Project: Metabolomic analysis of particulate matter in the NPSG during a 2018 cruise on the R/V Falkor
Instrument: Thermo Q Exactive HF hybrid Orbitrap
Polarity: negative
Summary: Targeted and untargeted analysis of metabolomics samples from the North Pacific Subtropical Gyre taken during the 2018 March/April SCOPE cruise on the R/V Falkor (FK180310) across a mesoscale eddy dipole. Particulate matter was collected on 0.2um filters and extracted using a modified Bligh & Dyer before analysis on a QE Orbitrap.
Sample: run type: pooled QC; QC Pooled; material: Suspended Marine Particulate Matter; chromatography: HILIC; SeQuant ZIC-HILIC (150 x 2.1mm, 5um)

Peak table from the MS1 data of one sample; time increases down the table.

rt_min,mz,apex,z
18.80,76.003,1.4e5,-
18.80,289.130,1.1e5,-
18.80,129.018,9.8e4,-
18.80,159.030,8.0e4,-
18.81,261.913,9.4e4,-
18.81,272.925,8.0e4,-
18.83,183.067,1.4e5,-
18.83,60.978,1.3e5,-
18.83,210.078,8.8e4,-
18.84,189.078,3.0e5,-
18.84,227.438,1.7e5,-
18.84,89.013,1.6e5,-
18.84,150.959,1.6e5,-
18.84,178.062,1.3e5,-
18.84,204.089,1.2e5,-
18.84,184.062,1.1e5,-
18.84,243.124,1.0e5,-
18.84,158.035,9.8e4,-
18.84,117.003,9.1e4,-
18.84,154.061,6.7e4,-
18.86,346.872,3.8e5,-
18.86,348.870,3.2e5,-
18.86,238.949,2.9e5,-
18.86,188.954,1.7e5,-
18.86,123.019,1.6e5,-
18.86,105.959,1.6e5,-
18.86,249.971,1.6e5,-
18.86,156.000,1.2e5,-
18.86,187.097,1.1e5,-
18.86,100.003,1.0e5,-
18.86,97.065,1.0e5,-
18.86,117.055,7.9e4,-
18.89,94.913,1.3e5,-
18.90,213.149,9.4e4,-
18.93,107.037,9.4e4,-
18.95,61.036,2.2e5,-
18.95,139.050,1.9e5,-
18.95,134.071,1.5e5,-
18.95,149.962,1.5e5,-
18.96,61.009,1.7e5,-
